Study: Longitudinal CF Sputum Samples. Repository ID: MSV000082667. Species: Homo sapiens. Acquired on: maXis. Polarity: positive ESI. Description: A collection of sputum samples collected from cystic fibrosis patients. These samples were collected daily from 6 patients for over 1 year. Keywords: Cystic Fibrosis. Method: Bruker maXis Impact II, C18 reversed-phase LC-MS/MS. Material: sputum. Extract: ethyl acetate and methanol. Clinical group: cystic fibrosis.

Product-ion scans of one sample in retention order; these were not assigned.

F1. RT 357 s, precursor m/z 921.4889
243.138/1.00;
536.261/0.23;
261.146/0.15;
791.910/0.13;
374.235/0.12;
508.270/0.12;
820.411/0.11;
604.824/0.11;
487.317/0.10;
136.077/0.10;
415.228/0.10;
512.253/0.09;
649.345/0.09;
616.345/0.09;
742.421/0.09;
267.121/0.09;
384.961/0.08;
201.085/0.08;
652.322/0.08;
680.390/0.08;
770.442/0.08;
590.357/0.07;
735.380/0.07;
802.412/0.07;
904.812/0.07;
340.129/0.07;
253.118/0.07;
373.187/0.07;
778.399/0.07;
465.208/0.07;
734.878/0.06;
295.106/0.06;
735.865/0.06;
779.475/0.06;
763.391/0.06;
804.460/0.06

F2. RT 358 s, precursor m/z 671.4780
186.125/1.00;
129.106/0.93;
671.479/0.60;
566.430/0.38;
453.344/0.26;
437.198/0.23;
548.418/0.21;
567.435/0.19;
454.349/0.16;
404.260/0.09;
187.129/0.07;
435.334/0.07;
197.164/0.07;
243.150/0.06;
270.177/0.06;
168.116/0.06;
138.056/0.05;
438.199/0.05;
186.181/0.05;
141.104/0.05;
538.450/0.05;
268.236/0.05;
653.480/0.05;
299.216/0.04;
130.111/0.04;
258.152/0.04;
404.200/0.04;
549.432/0.04

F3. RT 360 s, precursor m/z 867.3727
453.167/1.00;
454.177/0.30;
606.548/0.13;
437.193/0.07;
455.177/0.06;
605.546/0.05;
456.165/0.05;
183.071/0.05;
629.021/0.04;
684.984/0.04;
561.541/0.04;
861.408/0.04;
270.125/0.04;
791.733/0.04;
330.176/0.04

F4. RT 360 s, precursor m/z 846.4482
437.191/1.00;
119.090/0.51;
415.209/0.38;
135.083/0.17;
281.135/0.16;
416.208/0.16;
147.067/0.15;
159.092/0.15;
819.507/0.12;
438.202/0.12;
625.297/0.12;
632.367/0.11;
811.904/0.11;
524.253/0.10;
679.298/0.10;
724.747/0.10;
581.416/0.10;
415.273/0.09;
504.795/0.09;
455.298/0.09;
823.513/0.09;
843.360/0.09;
138.060/0.09;
316.111/0.09;
501.092/0.09;
214.085/0.09;
590.340/0.09;
653.849/0.09;
367.715/0.08;
524.152/0.08;
782.304/0.08;
426.243/0.08;
604.374/0.08;
659.908/0.08;
222.085/0.08;
523.458/0.08

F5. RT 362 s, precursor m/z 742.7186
437.189/1.00;
184.072/0.55;
438.200/0.25;
136.077/0.19;
120.083/0.17;
199.181/0.16;
603.539/0.15;
439.197/0.13;
306.175/0.11;
281.139/0.11;
366.148/0.10;
611.854/0.10;
508.245/0.10;
185.166/0.10;
297.172/0.10;
598.317/0.09;
548.305/0.09;
159.088/0.09;
499.223/0.09;
125.011/0.09;
182.085/0.09;
297.115/0.08;
516.274/0.08;
499.717/0.08;
570.905/0.08;
130.085/0.08;
613.330/0.08;
673.332/0.08;
679.310/0.08;
512.284/0.08;
470.759/0.07;
143.117/0.07;
455.183/0.07;
283.126/0.07;
387.214/0.07;
665.866/0.07

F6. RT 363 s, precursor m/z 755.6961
437.194/1.00;
184.071/0.31;
438.194/0.30;
267.115/0.22;
366.138/0.17;
118.088/0.16;
453.169/0.16;
439.199/0.14;
695.267/0.13;
599.868/0.12;
373.186/0.11;
288.262/0.10;
136.074/0.10;
340.286/0.10;
363.280/0.10;
709.008/0.10;
754.189/0.10;
724.690/0.10;
617.750/0.10;
220.106/0.10;
682.044/0.10;
720.352/0.09;
636.146/0.09;
725.220/0.09;
268.214/0.09;
625.868/0.09;
714.078/0.09;
613.809/0.09;
307.145/0.09;
278.145/0.09;
367.219/0.08;
667.085/0.08;
752.568/0.08;
228.129/0.08;
704.051/0.08;
713.772/0.08

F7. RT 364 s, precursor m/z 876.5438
282.277/1.00;
462.339/0.84;
444.328/0.58;
463.346/0.45;
437.194/0.33;
264.264/0.33;
215.140/0.28;
343.196/0.18;
465.238/0.13;
602.525/0.13;
793.433/0.12;
438.187/0.12;
609.641/0.12;
101.070/0.11;
728.173/0.11;
461.398/0.11;
184.074/0.10;
266.287/0.10;
459.193/0.10;
786.414/0.10;
110.071/0.10;
658.857/0.10;
796.433/0.10;
679.440/0.10;
560.265/0.09;
689.375/0.09;
605.553/0.09;
406.199/0.09;
135.077/0.09;
230.157/0.09;
718.728/0.09;
362.181/0.09;
722.386/0.08;
283.272/0.08;
635.685/0.08;
341.202/0.08

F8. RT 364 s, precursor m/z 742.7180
437.191/1.00;
184.074/0.45;
415.210/0.36;
438.193/0.21;
605.548/0.21;
359.240/0.20;
603.524/0.18;
439.200/0.15;
553.003/0.12;
604.540/0.12;
268.117/0.12;
739.887/0.11;
105.079/0.11;
621.371/0.10;
233.144/0.10;
478.765/0.09;
203.102/0.09;
341.214/0.09;
484.324/0.09;
676.385/0.09;
453.162/0.09;
327.200/0.09;
600.523/0.09;
687.915/0.09;
159.088/0.08;
540.312/0.08;
722.741/0.08;
123.041/0.08;
732.466/0.08;
428.246/0.08;
136.076/0.07;
645.049/0.07;
489.176/0.07;
687.062/0.07;
739.324/0.07;
429.977/0.07

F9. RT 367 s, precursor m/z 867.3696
453.165/1.00;
454.167/0.27;
455.168/0.13;
605.549/0.10;
437.193/0.07;
86.101/0.07;
606.557/0.05;
120.081/0.04;
195.111/0.04;
293.209/0.04

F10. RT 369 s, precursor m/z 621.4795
361.369/1.00;
249.226/0.85;
283.090/0.33;
136.110/0.31;
363.372/0.29;
619.445/0.28;
621.483/0.28;
362.370/0.25;
250.230/0.22;
426.878/0.20;
269.302/0.20;
309.261/0.20;
606.956/0.19;
337.363/0.19;
277.228/0.17;
278.231/0.17;
356.324/0.17;
562.414/0.16;
510.434/0.16;
105.101/0.15;
251.237/0.15;
560.407/0.15;
250.206/0.15;
358.895/0.15;
137.114/0.14;
510.945/0.14;
163.193/0.13;
281.338/0.13;
562.100/0.13;
204.159/0.13;
209.165/0.12;
583.739/0.12;
265.189/0.12;
268.205/0.12;
607.455/0.12;
550.407/0.12

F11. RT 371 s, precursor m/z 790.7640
605.708/1.00;
606.711/0.44;
184.124/0.12;
603.691/0.12;
604.697/0.08;
249.224/0.07;
341.393/0.07;
672.551/0.07;
607.707/0.06;
339.374/0.06;
559.441/0.06;
488.385/0.06;
136.113/0.05

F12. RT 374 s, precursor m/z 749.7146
249.159/1.00;
277.154/0.64;
184.072/0.48;
136.079/0.40;
348.187/0.31;
337.105/0.29;
258.147/0.24;
361.276/0.21;
419.225/0.19;
606.559/0.19;
437.196/0.18;
749.704/0.17;
250.167/0.16;
746.599/0.16;
385.277/0.15;
605.548/0.15;
518.292/0.15;
278.148/0.14;
744.061/0.14;
438.225/0.13;
747.612/0.13;
390.275/0.13;
558.314/0.12;
667.307/0.12;
657.323/0.11;
228.169/0.10;
242.150/0.09;
490.298/0.09;
331.197/0.09;
182.083/0.09;
284.196/0.09;
743.848/0.09;
747.539/0.09;
609.550/0.08;
575.515/0.08;
363.286/0.08

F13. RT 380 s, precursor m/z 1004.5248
283.131/1.00;
414.168/0.95;
513.234/0.52;
136.077/0.38;
295.108/0.32;
284.130/0.21;
1004.517/0.21;
343.201/0.19;
866.806/0.19;
867.135/0.16;
701.297/0.14;
910.817/0.14;
910.493/0.14;
998.510/0.13;
955.846/0.12;
965.183/0.12;
514.258/0.12;
337.103/0.12;
396.154/0.11;
415.168/0.11;
344.197/0.10;
267.105/0.09;
964.849/0.09;
528.318/0.09;
515.239/0.09;
416.161/0.09;
964.517/0.09;
999.838/0.09;
999.537/0.08;
911.467/0.08;
857.398/0.08;
343.250/0.08;
268.122/0.07;
873.014/0.07;
911.179/0.07;
417.169/0.07

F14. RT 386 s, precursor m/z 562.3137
284.241/1.00;
370.242/0.57;
387.265/0.41;
162.023/0.36;
330.243/0.33;
285.236/0.28;
433.280/0.16;
331.248/0.14;
415.263/0.12;
371.240/0.10;
144.015/0.10;
267.213/0.10;
388.250/0.09;
241.192/0.08;
487.284/0.07;
226.255/0.07;
389.260/0.06;
499.280/0.06;
372.237/0.06;
416.268/0.06;
267.132/0.05;
367.187/0.05;
562.306/0.05;
453.284/0.05;
201.118/0.05;
337.105/0.05;
116.018/0.05;
286.241/0.05;
106.055/0.04;
282.242/0.04;
140.066/0.04;
313.249/0.04;
293.172/0.04;
442.270/0.04;
144.087/0.04

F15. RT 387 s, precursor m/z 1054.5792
358.171/1.00;
359.177/0.17;
502.279/0.13;
1054.574/0.12;
544.336/0.10;
545.343/0.09;
471.245/0.08;
585.340/0.08;
341.145/0.08;
217.137/0.07;
1052.029/0.07;
439.228/0.06;
526.291/0.06;
835.772/0.06;
935.197/0.06;
229.201/0.05;
297.130/0.05;
1018.861/0.05;
184.071/0.05;
204.090/0.05;
291.150/0.05;
482.331/0.05;
472.300/0.05;
686.879/0.05;
1051.555/0.05;
1052.478/0.05;
674.150/0.05;
390.302/0.05;
996.099/0.05;
1047.703/0.05;
1052.560/0.05;
361.278/0.05;
891.277/0.05;
510.234/0.05;
640.519/0.04;
792.496/0.04

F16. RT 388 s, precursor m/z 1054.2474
358.174/1.00;
1054.242/0.25;
359.175/0.12;
1006.159/0.10;
889.607/0.08;
471.258/0.07;
973.203/0.06;
878.615/0.06;
463.231/0.06;
934.835/0.06;
753.193/0.05;
593.340/0.05;
1019.071/0.05;
1051.588/0.05;
480.303/0.05;
977.536/0.05;
339.280/0.05;
351.091/0.05;
746.491/0.05;
891.952/0.05;
605.294/0.05;
841.376/0.05;
239.163/0.04;
472.304/0.04;
995.224/0.04;
337.106/0.04;
777.901/0.04

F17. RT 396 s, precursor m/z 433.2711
284.241/1.00;
285.242/0.20;
87.030/0.16;
133.067/0.16;
162.022/0.15;
81.076/0.13;
116.022/0.13;
97.104/0.12;
267.210/0.10;
95.090/0.10;
116.105/0.09;
370.233/0.08;
241.200/0.08;
154.948/0.08;
250.265/0.08;
190.947/0.07;
146.008/0.07;
226.251/0.07;
101.049/0.07;
296.214/0.06;
173.138/0.06;
313.359/0.06;
249.197/0.06;
86.101/0.06;
280.894/0.06;
112.043/0.06;
112.086/0.06;
224.167/0.06;
289.197/0.06;
198.972/0.05;
116.056/0.05;
130.079/0.05;
311.188/0.05;
407.051/0.05;
118.090/0.05;
431.257/0.05

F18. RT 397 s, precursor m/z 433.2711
284.242/1.00;
116.017/0.26;
226.249/0.25;
116.058/0.22;
387.271/0.19;
286.238/0.17;
267.209/0.16;
285.240/0.15;
144.011/0.14;
95.091/0.12;
388.263/0.12;
109.068/0.10;
330.243/0.10;
163.024/0.10;
342.097/0.09;
162.026/0.09;
119.087/0.07;
238.253/0.07;
241.199/0.07;
370.239/0.07;
99.083/0.07;
144.089/0.07;
269.216/0.07;
183.114/0.07;
234.935/0.06;
133.071/0.06;
184.204/0.06;
177.033/0.06;
205.988/0.06;
418.132/0.06;
223.030/0.06;
165.090/0.05;
253.081/0.05;
257.038/0.05;
126.139/0.05;
267.179/0.05

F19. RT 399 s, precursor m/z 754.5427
754.543/1.00;
382.271/0.28;
282.277/0.18;
495.347/0.14;
260.198/0.12;
184.074/0.12;
268.224/0.10;
467.354/0.09;
363.280/0.07;
283.279/0.07;
383.270/0.06;
337.275/0.05;
362.277/0.05;
468.357/0.04;
496.343/0.04;
361.270/0.04;
487.320/0.04;
147.115/0.03;
393.286/0.03;
608.430/0.03;
611.544/0.03;
373.275/0.03;
87.059/0.03;
86.102/0.02;
437.195/0.02;
341.212/0.02;
737.521/0.02;
203.181/0.02;
339.290/0.02;
613.556/0.02;
123.118/0.02;
496.236/0.02;
374.282/0.02;
624.435/0.02;
340.299/0.02;
212.205/0.02

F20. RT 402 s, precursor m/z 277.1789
224.126/1.00;
195.091/0.30;
136.932/0.25;
150.092/0.12;
172.952/0.12;
174.984/0.11;
154.940/0.10;
152.108/0.09;
208.974/0.08;
118.924/0.08;
108.084/0.08;
164.112/0.07;
194.084/0.07;
228.982/0.07;
192.961/0.06;
191.129/0.06;
92.061/0.05;
97.068/0.05;
232.020/0.05;
111.048/0.05;
221.126/0.05;
158.935/0.04;
210.962/0.04;
106.959/0.04;
131.087/0.04;
137.063/0.04;
165.039/0.04;
171.080/0.04;
173.051/0.04;
246.988/0.04

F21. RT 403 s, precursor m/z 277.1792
224.127/1.00;
150.094/0.95;
136.934/0.45;
190.962/0.36;
195.092/0.34;
104.110/0.29;
118.926/0.23;
172.951/0.22;
216.974/0.20;
184.073/0.18;
86.100/0.17;
152.112/0.17;
125.059/0.16;
125.002/0.15;
137.065/0.15;
134.063/0.14;
213.952/0.13;
154.945/0.12;
119.090/0.12;
240.107/0.12;
109.068/0.11;
180.962/0.11;
234.987/0.11;
228.985/0.10;
174.983/0.10;
201.006/0.10;
163.015/0.09;
239.014/0.09;
225.140/0.09;
188.994/0.09;
121.020/0.09;
164.113/0.09;
147.079/0.08;
169.049/0.08;
194.086/0.08;
111.048/0.08

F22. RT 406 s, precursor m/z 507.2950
195.003/1.00;
339.287/0.87;
313.275/0.66;
363.283/0.55;
489.254/0.52;
365.302/0.47;
496.342/0.42;
475.213/0.39;
433.203/0.26;
457.202/0.24;
415.228/0.23;
492.177/0.23;
176.993/0.20;
163.146/0.18;
364.295/0.18;
493.223/0.18;
352.193/0.17;
478.222/0.17;
420.922/0.17;
237.111/0.17;
375.086/0.17;
478.335/0.17;
407.721/0.16;
184.075/0.16;
334.313/0.16;
486.268/0.15;
498.344/0.15;
214.020/0.15;
159.075/0.14;
235.131/0.14;
367.285/0.14;
249.161/0.13;
341.297/0.13;
497.329/0.13;
323.144/0.13;
417.223/0.13

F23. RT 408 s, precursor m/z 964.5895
339.287/1.00;
480.308/0.32;
544.331/0.29;
340.288/0.27;
481.309/0.12;
341.296/0.09;
184.072/0.08;
522.349/0.08;
344.223/0.07;
545.337/0.07;
482.314/0.06;
560.312/0.05;
341.369/0.04;
231.170/0.04;
263.108/0.04

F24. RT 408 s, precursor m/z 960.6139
339.286/1.00;
480.311/0.29;
340.293/0.18;
545.331/0.14;
544.330/0.13;
184.074/0.10;
522.353/0.10;
341.294/0.08;
339.329/0.07;
481.314/0.06;
485.256/0.06;
313.355/0.06;
462.295/0.05;
313.270/0.05;
523.385/0.04;
689.303/0.04

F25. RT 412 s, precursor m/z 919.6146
480.307/1.00;
440.309/0.67;
339.288/0.43;
482.357/0.32;
481.312/0.27;
438.293/0.23;
462.295/0.22;
397.266/0.21;
504.344/0.18;
104.110/0.14;
422.297/0.14;
441.309/0.12;
483.357/0.09;
356.187/0.09;
616.181/0.09;
341.292/0.08;
395.249/0.07;
340.292/0.07;
463.300/0.07;
719.339/0.07;
736.215/0.07;
544.325/0.07;
689.850/0.07;
184.081/0.06;
118.096/0.06;
419.261/0.06;
502.294/0.06;
859.350/0.06;
523.327/0.05;
813.241/0.05;
453.254/0.05;
508.248/0.05;
628.368/0.05;
474.378/0.05;
656.558/0.05;
850.479/0.05

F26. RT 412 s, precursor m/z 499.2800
459.247/1.00;
249.183/0.41;
475.216/0.30;
441.238/0.18;
184.073/0.17;
339.292/0.15;
313.269/0.10;
104.108/0.09;
476.211/0.09;
250.188/0.08;
457.203/0.07;
482.362/0.06;
460.254/0.06;
314.281/0.04;
496.341/0.04;
175.045/0.04

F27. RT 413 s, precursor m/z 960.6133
522.352/1.00;
480.307/0.91;
482.358/0.62;
523.358/0.35;
481.310/0.34;
339.289/0.31;
462.294/0.20;
483.363/0.19;
340.293/0.11;
524.362/0.08;
438.292/0.07;
104.112/0.07;
184.076/0.06;
482.309/0.06;
463.301/0.05;
504.341/0.05

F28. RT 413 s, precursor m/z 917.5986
480.307/1.00;
482.357/0.56;
438.296/0.43;
339.288/0.41;
462.300/0.21;
481.306/0.19;
439.300/0.09;
340.293/0.09;
483.360/0.08;
308.295/0.06;
104.110/0.05;
419.252/0.04

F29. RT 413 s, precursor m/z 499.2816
249.184/1.00;
459.247/0.62;
250.190/0.21;
184.075/0.14;
475.216/0.11;
441.239/0.11;
193.123/0.09;
195.003/0.08;
313.274/0.06;
104.109/0.06;
339.288/0.05;
290.164/0.05;
251.196/0.05;
194.125/0.04;
361.275/0.04;
484.279/0.04;
476.217/0.04

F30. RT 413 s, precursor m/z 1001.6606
522.353/1.00;
523.356/0.31;
482.360/0.10;
524.359/0.07;
184.078/0.06;
483.360/0.06;
544.335/0.05

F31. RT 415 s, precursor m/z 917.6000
480.311/1.00;
480.344/1.00;
482.358/0.75;
339.288/0.53;
438.294/0.51;
544.340/0.34;
462.292/0.15;
481.347/0.15;
481.310/0.14;
482.262/0.13;
184.071/0.12;
340.289/0.12;
522.346/0.12;
483.355/0.11;
420.286/0.10;
485.254/0.10;
463.300/0.09;
655.554/0.08;
284.299/0.07;
523.355/0.07;
198.053/0.06;
545.341/0.06;
439.293/0.06;
675.242/0.05;
560.297/0.05;
913.405/0.05;
419.253/0.05;
654.544/0.05;
661.302/0.04;
104.117/0.04;
232.127/0.04;
480.524/0.04;
829.459/0.04;
915.806/0.04;
893.486/0.04;
308.290/0.04

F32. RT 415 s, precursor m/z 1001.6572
522.353/1.00;
480.341/0.33;
523.355/0.28;
104.111/0.11;
482.353/0.09;
544.334/0.08;
545.334/0.08;
524.362/0.07;
481.343/0.07;
504.338/0.06;
546.344/0.04;
438.295/0.04

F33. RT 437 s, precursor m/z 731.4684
184.073/1.00;
339.288/0.82;
382.268/0.51;
340.294/0.30;
268.227/0.24;
383.267/0.19;
495.350/0.17;
496.356/0.14;
200.140/0.12;
467.359/0.12;
120.085/0.10;
468.365/0.10;
450.330/0.10;
587.535/0.09;
307.303/0.08;
313.275/0.08;
390.275/0.07;
728.465/0.07;
135.117/0.07;
123.119/0.06;
237.120/0.06;
294.311/0.06;
727.464/0.06;
306.281/0.06;
292.301/0.06;
392.291/0.05;
87.059/0.05;
591.565/0.05;
590.566/0.05;
375.242/0.05;
395.276/0.04;
269.225/0.04;
247.244/0.04;
308.301/0.04;
592.585/0.04;
121.106/0.04

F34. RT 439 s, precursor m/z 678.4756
184.074/1.00;
380.237/0.20;
316.846/0.12;
381.250/0.12;
520.250/0.12;
337.108/0.11;
461.223/0.11;
382.274/0.10;
219.063/0.10;
220.053/0.10;
423.168/0.10;
362.928/0.09;
184.117/0.09;
318.208/0.09;
175.112/0.09;
229.116/0.09;
661.466/0.09;
569.197/0.08;
313.272/0.08;
319.159/0.08;
249.125/0.08;
291.245/0.08;
678.471/0.08;
102.061/0.07;
139.079/0.07;
298.162/0.07;
377.313/0.07;
247.217/0.07;
268.221/0.07;
488.832/0.07;
262.257/0.07;
185.077/0.06;
433.739/0.06;
475.210/0.06;
264.263/0.06;
316.074/0.06

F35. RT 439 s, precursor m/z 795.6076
184.074/1.00;
606.551/0.23;
607.553/0.15;
185.076/0.06;
653.540/0.04

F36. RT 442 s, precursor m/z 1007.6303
482.322/1.00;
341.305/0.27;
483.326/0.22;
526.283/0.19;
464.309/0.19;
342.308/0.09;
421.285/0.07;
527.292/0.07;
465.316/0.06;
310.308/0.05;
524.371/0.05;
528.291/0.04;
484.322/0.04

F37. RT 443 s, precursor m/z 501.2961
461.262/1.00;
443.251/0.14;
462.263/0.07;
341.304/0.06;
477.228/0.04

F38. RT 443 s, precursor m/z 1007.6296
524.369/1.00;
482.321/0.45;
525.372/0.26;
341.304/0.13;
483.326/0.09;
464.312/0.08;
526.376/0.05

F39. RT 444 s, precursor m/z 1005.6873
524.369/1.00;
525.372/0.28;
482.320/0.12;
184.075/0.08;
341.306/0.05;
526.376/0.04

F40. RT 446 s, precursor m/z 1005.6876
524.368/1.00;
482.321/0.31;
341.305/0.12;
483.324/0.09;
526.370/0.08;
525.391/0.07;
546.352/0.06;
211.147/0.06;
504.329/0.06;
741.564/0.06;
817.464/0.05;
627.552/0.05;
147.062/0.05;
120.084/0.05;
123.077/0.05;
366.146/0.05;
261.156/0.05;
339.282/0.05;
308.297/0.05;
488.394/0.04;
915.132/0.04;
225.116/0.04;
526.282/0.04;
527.373/0.04;
209.111/0.04;
184.073/0.04
